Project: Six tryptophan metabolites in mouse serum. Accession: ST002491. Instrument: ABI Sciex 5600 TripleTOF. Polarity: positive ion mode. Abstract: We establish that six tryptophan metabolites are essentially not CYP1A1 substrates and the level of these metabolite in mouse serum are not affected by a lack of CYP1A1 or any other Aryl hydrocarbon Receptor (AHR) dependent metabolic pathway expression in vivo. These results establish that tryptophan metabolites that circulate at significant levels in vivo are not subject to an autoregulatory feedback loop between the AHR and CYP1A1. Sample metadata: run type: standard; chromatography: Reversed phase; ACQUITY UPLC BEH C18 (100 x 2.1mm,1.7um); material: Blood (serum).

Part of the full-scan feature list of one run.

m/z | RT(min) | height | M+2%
814.5829 | 15.92 | 2.1e3 | -
891.5239 | 15.92 | 1.9e3 | -
801.5809 | 15.92 | 1.8e3 | -
124.0855 | 15.92 | 1.7e3 | -
808.5781 | 15.96 | 1.7e5 | -
825.5456 | 15.96 | 4.2e3 | -
814.5424 | 15.96 | 3.6e3 | -
888.5603 | 15.96 | 2.1e3 | -
811.5810 | 15.96 | 2.0e3 | -
431.7490 | 16.00 | 6.4e3 | -
819.5910 | 16.00 | 5.4e3 | -
846.5511 | 16.00 | 3.8e3 | -
371.2646 | 16.00 | 2.8e3 | -
430.7471 | 16.00 | 2.3e3 | -
678.4420 | 16.00 | 2.0e3 | -
805.0614 | 16.00 | 1.9e3 | -
391.2824 | 16.00 | 1.8e3 | -
397.1846 | 16.00 | 1.7e3 | -
806.6992 | 16.00 | 1.6e3 | -
725.5565 | 16.04 | 1.2e4 | 24
848.5630 | 16.04 | 5.8e3 | -
817.5611 | 16.04 | 4.9e3 | -
414.7735 | 16.04 | 3.9e3 | -
795.5688 | 16.04 | 2.8e3 | -
433.2496 | 16.04 | 2.6e3 | -
910.4963 | 16.04 | 1.9e3 | -
436.2587 | 16.04 | 1.8e3 | -
343.2864 | 16.08 | 2.9e4 | -
823.5650 | 16.08 | 5.5e3 | -
811.0260 | 16.08 | 3.8e3 | -
794.5889 | 16.08 | 3.6e3 | -
352.2913 | 16.08 | 3.2e3 | -
423.7667 | 16.08 | 2.7e3 | -
904.5610 | 16.08 | 2.4e3 | -
930.5628 | 16.08 | 2.1e3 | -
759.0289 | 16.08 | 2.1e3 | -
502.4983 | 16.08 | 2.1e3 | -
401.2670 | 16.08 | 1.9e3 | -
383.7881 | 16.08 | 1.8e3 | -
806.5702 | 16.12 | 9.2e5 | -
